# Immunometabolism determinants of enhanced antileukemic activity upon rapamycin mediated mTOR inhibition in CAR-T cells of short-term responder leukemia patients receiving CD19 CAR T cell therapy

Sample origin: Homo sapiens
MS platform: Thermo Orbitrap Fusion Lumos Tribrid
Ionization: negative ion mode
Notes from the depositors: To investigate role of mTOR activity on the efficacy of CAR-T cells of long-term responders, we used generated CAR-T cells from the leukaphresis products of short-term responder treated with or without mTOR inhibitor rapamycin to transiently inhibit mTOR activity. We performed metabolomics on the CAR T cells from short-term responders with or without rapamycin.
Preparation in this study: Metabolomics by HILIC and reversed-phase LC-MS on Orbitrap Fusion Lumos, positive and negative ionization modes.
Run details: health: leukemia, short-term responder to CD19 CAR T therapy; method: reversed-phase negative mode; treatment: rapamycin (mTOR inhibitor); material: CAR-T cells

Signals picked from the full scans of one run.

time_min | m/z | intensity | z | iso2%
12.75 | 447.0473 | 1.4e5 | - | -
12.76 | 473.2389 | 1.4e5 | - | -
12.76 | 427.2337 | 1.4e5 | - | -
12.76 | 155.0714 | 1.2e5 | - | -
12.76 | 199.0976 | 1.1e5 | - | -
12.77 | 325.2021 | 3.9e5 | - | -
12.77 | 309.1718 | 1.5e5 | - | -
12.79 | 279.0259 | 1.7e5 | - | -
12.79 | 317.1606 | 1.7e5 | - | -
12.79 | 497.0446 | 1.5e5 | - | -
12.79 | 257.1758 | 1.4e5 | - | -
12.80 | 275.0129 | 3.5e5 | - | -
12.80 | 187.1340 | 1.9e5 | - | -
12.81 | 255.1602 | 2.9e5 | - | -
12.81 | 269.1757 | 2.2e5 | - | -
12.82 | 331.2491 | 4.1e5 | - | -
12.82 | 353.1952 | 1.9e5 | - | -
12.82 | 366.9836 | 1.5e5 | - | -
12.82 | 287.1863 | 1.5e5 | - | -
12.82 | 422.9906 | 1.5e5 | - | -
12.83 | 143.0714 | 1.3e5 | - | -
12.84 | 297.0472 | 3.9e5 | - | -
12.84 | 291.0263 | 1.6e5 | - | -
12.85 | 236.9792 | 6.7e5 | - | -
12.85 | 349.0490 | 1.6e5 | - | -
12.85 | 162.9825 | 1.5e5 | - | -
12.85 | 233.0209 | 1.2e5 | - | -
12.87 | 317.0230 | 5.0e5 | - | -
12.87 | 213.0145 | 2.3e5 | - | -
12.87 | 252.9742 | 1.7e5 | - | -
12.87 | 243.0251 | 1.5e5 | - | -
12.87 | 313.2022 | 1.5e5 | - | -
12.87 | 241.1446 | 1.4e5 | - | -
12.88 | 333.0543 | 1.8e5 | - | -
12.88 | 441.0565 | 1.3e5 | - | -
12.88 | 505.2651 | 1.3e5 | - | -
12.88 | 288.9916 | 5.6e5 | - | -
12.88 | 252.9907 | 5.6e5 | - | -
12.88 | 277.0099 | 4.2e5 | - | -
12.88 | 347.0332 | 4.0e5 | - | -
12.88 | 309.0169 | 3.6e5 | - | -
12.88 | 301.0284 | 3.2e5 | - | -
12.88 | 166.9932 | 2.5e5 | - | -
12.88 | 279.1597 | 2.1e5 | - | -
12.88 | 321.1324 | 1.6e5 | - | -
12.88 | 315.1812 | 1.3e5 | - | -
12.88 | 513.0381 | 1.2e5 | - | -
12.89 | 209.1546 | 7.0e5 | - | -
12.89 | 297.0168 | 3.9e5 | - | -
12.89 | 239.0597 | 3.2e5 | - | -
12.89 | 198.9989 | 3.0e5 | - | -
12.89 | 223.0284 | 2.8e5 | - | -
12.89 | 358.0023 | 1.5e5 | - | -
12.91 | 294.9825 | 4.9e5 | - | -
12.91 | 261.0156 | 4.4e5 | - | -
12.91 | 177.0921 | 1.6e5 | - | -
12.92 | 230.9882 | 5.7e5 | - | -
12.92 | 191.1078 | 4.5e5 | - | -
12.92 | 270.2074 | 3.5e5 | - | -
12.92 | 281.0219 | 2.8e5 | - | -
12.92 | 227.0122 | 2.6e5 | - | -
12.92 | 331.0388 | 2.0e5 | - | -
12.92 | 547.0420 | 1.3e5 | - | -
12.93 | 224.9960 | 6.6e5 | - | -
12.93 | 311.1865 | 2.1e5 | - | -
12.93 | 223.1340 | 1.5e5 | - | -
12.94 | 318.9825 | 6.9e5 | - | -
12.94 | 187.0976 | 1.4e5 | - | -
12.95 | 329.2334 | 2.0e5 | - | -
12.96 | 280.9851 | 6.7e5 | - | -
12.96 | 270.9814 | 2.6e5 | - | -
12.96 | 448.3068 | 2.0e5 | - | -
12.96 | 286.9761 | 1.8e5 | - | -
12.96 | 361.0491 | 1.6e5 | - | -
12.96 | 412.9874 | 1.3e5 | - | -
12.97 | 296.9794 | 4.9e5 | - | -
12.97 | 235.0000 | 4.8e5 | - | -
12.97 | 324.0170 | 2.3e5 | - | -
12.97 | 447.0472 | 1.6e5 | - | -
12.97 | 565.0321 | 1.5e5 | - | -
12.97 | 317.1608 | 1.4e5 | - | -
12.99 | 357.0364 | 1.9e5 | - | -
13.00 | 411.2390 | 6.7e5 | - | -
13.00 | 295.0011 | 6.6e5 | - | -
13.00 | 307.0191 | 6.6e5 | - | -
13.00 | 319.0191 | 6.1e5 | - | -
13.00 | 299.0129 | 5.6e5 | - | -
13.00 | 293.0040 | 4.5e5 | - | -
13.00 | 349.0293 | 4.2e5 | - | -
13.00 | 399.2370 | 3.3e5 | - | -
13.00 | 236.0962 | 2.4e5 | - | -
13.00 | 312.1721 | 2.3e5 | - | -
13.00 | 313.0291 | 1.6e5 | - | -
13.00 | 571.0224 | 1.6e5 | - | -
13.00 | 310.9773 | 1.5e5 | - | -
13.01 | 219.0051 | 4.4e5 | - | -
13.01 | 213.1496 | 1.5e5 | - | -
13.02 | 342.9831 | 5.2e5 | - | -
13.02 | 379.0394 | 3.2e5 | - | -
13.02 | 436.9869 | 1.5e5 | - | -
